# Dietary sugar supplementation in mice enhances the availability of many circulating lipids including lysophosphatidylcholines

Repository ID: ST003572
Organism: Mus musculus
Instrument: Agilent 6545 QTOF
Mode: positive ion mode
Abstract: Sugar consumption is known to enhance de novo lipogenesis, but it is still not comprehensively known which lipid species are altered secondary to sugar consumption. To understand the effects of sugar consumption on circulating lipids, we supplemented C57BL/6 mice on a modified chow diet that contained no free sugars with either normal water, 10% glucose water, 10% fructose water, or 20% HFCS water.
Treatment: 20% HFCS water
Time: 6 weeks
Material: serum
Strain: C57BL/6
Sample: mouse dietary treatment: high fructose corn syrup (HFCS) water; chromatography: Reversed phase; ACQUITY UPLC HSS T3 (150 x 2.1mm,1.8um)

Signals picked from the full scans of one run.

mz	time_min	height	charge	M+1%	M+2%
485.4	1.28	5.9e3	1	35	-
384.8	1.28	4.2e3	1	12	-
973.3	1.30	8.1e3	1	34	13
1149.3	1.30	5.9e3	1	39	15
990.4	1.31	9.3e3	1	33	13
205.1	1.31	3.2e3	-	-	-
163.1	1.31	2.9e3	-	-	-
258.1	1.31	2.5e5	1	7	1
162.1	1.31	8.4e4	1	7	1
184.1	1.31	1.2e4	1	15	-
159.1	1.31	3.9e3	-	-	-
166.1	1.31	3.3e3	-	-	-
202.2	1.32	4.6e3	-	-	-
204.1	1.34	1.9e5	1	7	1
160.1	1.34	9.0e4	1	8	-
202.2	1.34	6.2e3	1	17	-
218.1	1.34	2.6e3	1	17	-
520.3	1.35	3.2e3	-	-	-
248.1	1.35	2.4e3	-	-	-
154.1	1.35	2.2e3	-	-	-
192.2	1.35	7.3e3	1	15	28
476.3	1.35	5.9e3	-	-	-
388.3	1.35	4.6e3	-	-	-
174.1	1.35	3.0e3	1	15	28
232.2	1.35	2.2e3	-	-	-
151.1	1.35	2.1e3	-	-	-
166.1	1.36	7.0e3	1	8	10
319.1	1.36	3.9e3	1	13	-
275.1	1.36	3.7e3	-	-	-
608.4	1.36	3.5e3	1	34	-
344.2	1.36	3.3e3	-	-	-
218.1	1.36	2.7e3	1	26	-
229.2	1.36	2.3e3	1	13	14
305.2	1.37	7.0e3	1	5	-
520.3	1.37	5.6e3	-	-	-
235.2	1.37	2.6e3	1	17	14
158.1	1.37	2.5e3	1	17	-
231.1	1.37	2.4e3	-	-	-
652.4	1.37	2.4e3	-	-	-
280.1	1.38	2.2e4	1	7	-
257.1	1.38	7.8e3	-	-	-
349.2	1.38	7.1e3	-	-	-
393.2	1.38	6.1e3	-	-	-
221.0	1.38	4.1e3	1	21	8
180.1	1.38	2.7e3	1	23	-
327.2	1.39	5.2e3	-	-	-
437.2	1.40	7.0e3	1	23	7
371.2	1.40	3.1e3	-	-	-
520.3	1.40	6.6e3	1	29	-
481.3	1.40	5.1e3	1	25	-
564.4	1.40	4.9e3	1	30	-
525.3	1.40	3.4e3	1	19	-
569.3	1.40	2.3e3	1	35	-
393.2	1.41	1.1e4	1	16	-
476.3	1.41	8.4e3	1	21	5
432.3	1.42	9.7e3	1	19	4
235.2	1.42	3.4e3	1	18	-
274.1	1.43	2.8e3	-	-	-
349.2	1.44	1.6e4	1	15	-
305.2	1.45	2.8e4	1	12	2
261.1	1.45	2.8e4	1	2	2
316.2	1.45	2.3e4	1	16	2
283.2	1.45	1.5e4	1	15	2
388.3	1.45	1.2e4	1	17	-
344.2	1.45	1.2e4	1	15	3
327.2	1.45	1.0e4	1	18	3
371.2	1.45	4.4e3	1	25	-
300.2	1.45	3.7e3	1	13	-
365.2	1.45	3.2e3	1	18	-
262.1	1.45	3.0e3	1	20	-
217.1	1.45	2.4e4	1	9	-
239.1	1.45	9.7e3	1	11	-
195.1	1.45	3.6e3	-	-	-
321.1	1.46	2.5e3	-	-	-
173.1	1.52	4.4e3	1	16	-
599.4	1.54	2.4e4	1	29	6
165.1	1.55	4.3e3	-	-	-
156.1	1.55	2.2e3	1	16	-
526.4	1.55	9.0e3	1	24	-
526.9	1.55	6.2e3	1	7	-
882.6	1.55	2.8e3	1	53	17
441.8	1.57	7.2e3	1	21	-
442.3	1.57	4.2e3	1	9	-
430.2	1.62	7.0e3	1	26	-
273.2	1.62	2.8e3	1	20	-
309.2	1.66	2.2e3	-	-	-
192.1	1.67	4.9e3	-	-	-
278.2	1.69	3.2e3	1	20	-
331.2	1.72	3.7e3	1	20	-
226.2	1.76	3.6e3	1	18	-
389.3	1.80	2.9e3	-	-	-
583.9	1.80	2.2e3	1	12	-
171.1	1.81	4.7e3	1	9	-
367.3	1.81	4.0e3	-	-	-
583.4	1.81	3.3e3	1	32	-
384.3	1.82	4.8e3	-	-	-
228.2	1.88	2.7e3	1	17	-
489.3	1.91	3.0e3	-	-	-
460.3	1.91	2.7e3	-	-	-
442.3	1.94	5.7e3	1	23	-
